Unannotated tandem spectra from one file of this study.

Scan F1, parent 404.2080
55.054 4
57.033 8
61.028 4
69.033 25
77.038 4
81.033 4
83.049 10
85.028 9
91.054 4
93.070 25
105.070 100
105.093 4
106.073 11
111.044 7
119.049 4
121.065 57
122.068 7
129.054 7

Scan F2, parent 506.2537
55.054 4
57.033 4
69.033 6
77.038 2
81.033 3
83.049 4
85.029 4
93.070 3
99.044 3
105.070 100
105.093 3
106.073 10
111.044 5
119.049 13
121.051 25
121.065 8
129.055 3
249.112 7

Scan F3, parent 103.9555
100.075 2
101.059 2
102.128 1
103.955 100

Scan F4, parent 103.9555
51.024 50
52.025 53
55.018 63
77.040 100
77.046 24
79.055 92

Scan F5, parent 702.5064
81.070 8
83.084 6
83.086 5
95.086 13
122.106 5
123.116 7
233.229 7
239.237 9
294.278 9
316.263 6
561.488 13
563.483 8
563.504 100
564.496 10
564.508 35
564.525 5
631.246 4
644.488 5

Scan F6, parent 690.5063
103.955 32
105.954 11
114.091 4
118.086 6
121.051 100
122.054 6
143.033 5
144.982 4
156.102 9
188.127 6
298.347 10
316.212 5
387.180 19
388.184 5
404.206 14
518.370 5
688.492 5
690.507 43

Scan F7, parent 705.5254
55.054 55
57.070 100
67.055 34
69.070 90
71.085 57
79.055 21
81.071 32
82.074 21
83.085 59
85.100 23
95.086 74
96.088 25
97.101 61
98.105 25
109.101 25
109.103 25
137.133 26
295.284 28

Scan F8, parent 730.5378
55.054 53
57.069 45
67.054 29
69.070 26
71.086 24
81.069 39
83.085 89
95.086 100
95.093 18
97.065 26
97.101 39
107.085 18
107.090 16
109.101 69
121.101 52
135.117 43
340.113 16
598.797 20

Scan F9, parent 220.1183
103.955 31
105.954 14
114.091 2
118.086 10
121.051 100
121.076 4
122.054 7
128.107 3
130.159 23
131.162 3
143.033 5
144.982 3
156.102 9
188.128 5
194.118 3
195.123 2
206.138 4
220.118 16

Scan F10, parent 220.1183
57.070 42
67.054 53
69.070 27
70.029 98
72.044 55
85.065 46
90.055 100
91.058 46
93.070 27
95.051 35
96.080 27
103.075 30
114.058 40
142.087 48
157.090 27
161.073 48
182.972 35
210.980 34

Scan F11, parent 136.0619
53.039 18
55.028 20
67.029 64
82.040 21
91.054 14
92.024 76
93.044 31
94.039 44
95.084 21
109.051 18
110.035 13
119.029 17
119.035 100
119.043 18
120.019 18
121.042 16
136.060 35
136.063 45

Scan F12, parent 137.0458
102.128 1
103.956 27
104.107 1
105.954 12
112.062 2
113.108 3
118.086 38
118.111 1
119.090 2
121.051 100
121.074 4
122.054 8
125.107 1
129.102 2
130.159 4
131.962 2
133.959 2
137.046 20

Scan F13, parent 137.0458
53.037 3
55.018 3
82.040 15
92.024 4
93.008 4
93.045 10
94.040 38
95.042 3
96.079 3
110.035 43
111.039 5
119.035 46
120.032 3
120.041 3
121.010 3
121.038 5
121.040 25
137.046 100

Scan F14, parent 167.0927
103.956 28
105.954 13
113.107 3
118.086 40
119.090 3
121.051 100
121.074 3
122.047 2
122.054 7
129.102 3
130.159 2
131.962 2
139.050 2
143.033 5
144.982 4
156.102 5
158.154 2
167.093 14

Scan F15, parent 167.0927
54.033 12
55.053 8
71.048 4
71.086 7
79.053 7
81.045 100
81.066 4
82.046 5
94.062 4
98.070 6
100.077 7
115.053 5
122.072 8
122.095 5
123.073 7
123.079 8
139.098 8
167.092 8

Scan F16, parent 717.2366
103.955 10
105.954 5
118.086 100
118.111 3
119.090 6
121.051 52
121.076 2
122.054 4
129.102 3
132.102 3
143.033 3
156.101 2
188.128 2
194.118 3
200.176 3
202.181 2
298.347 3
717.236 12

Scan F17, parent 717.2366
106.065 100
128.053 9
147.092 9
160.043 19
174.058 48
175.086 15
190.098 9
191.085 27
201.066 22
279.115 10
306.125 15
307.112 22
324.138 46
324.150 9
325.140 10
333.091 24
334.119 8
514.214 10

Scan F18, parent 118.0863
52.018 13
58.065 77
59.073 47
60.076 3
62.929 4
64.927 2
66.033 1
67.029 53
77.013 1
77.039 1
93.044 4
94.040 100
94.062 3
94.090 1
118.086 28

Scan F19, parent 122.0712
52.018 41
54.033 100
55.053 15
65.037 16
67.028 77
68.026 20
68.029 29
77.036 13
80.049 44
81.045 83
95.036 26
95.043 73
96.068 23
97.029 14
107.051 13

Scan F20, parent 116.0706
55.054 9
56.049 2
57.056 2
58.065 75
59.073 66
60.077 5
62.928 6
65.039 1
68.050 2
70.065 100
71.068 5
72.081 9
98.071 2
116.069 1

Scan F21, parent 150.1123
103.955 19
105.954 9
106.086 4
113.107 10
118.086 40
119.089 3
121.051 100
121.074 4
122.048 2
122.054 10
127.073 2
129.103 2
131.962 2
132.102 2
143.033 6
144.983 3
146.165 5
150.112 34

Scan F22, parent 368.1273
103.955 3
105.954 1
118.086 7
121.051 17
122.054 1
143.033 1
194.117 2
203.053 100
203.085 5
204.056 7
205.057 2
217.129 2
218.223 1
219.027 4
224.128 2
302.305 1
324.138 2
368.127 6

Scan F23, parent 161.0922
101.071 3
102.055 9
103.956 4
118.086 25
121.051 100
121.074 3
122.054 6
123.054 4
129.101 2
130.050 56
131.053 2
136.062 4
143.032 4
147.076 23
148.060 9
150.112 3
156.102 3
161.092 40

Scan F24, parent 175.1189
105.954 1
109.101 1
118.086 13
119.089 1
121.051 100
121.076 4
122.048 2
122.054 6
136.061 1
156.102 2
172.133 1
175.119 7

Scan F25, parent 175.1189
59.073 3
60.055 28
67.054 2
70.065 100
71.049 2
71.068 9
72.081 8
78.985 3
89.033 2
96.045 2
97.076 3
104.050 1
116.071 8
130.097 3
135.081 2
142.067 3
158.093 6
158.950 4
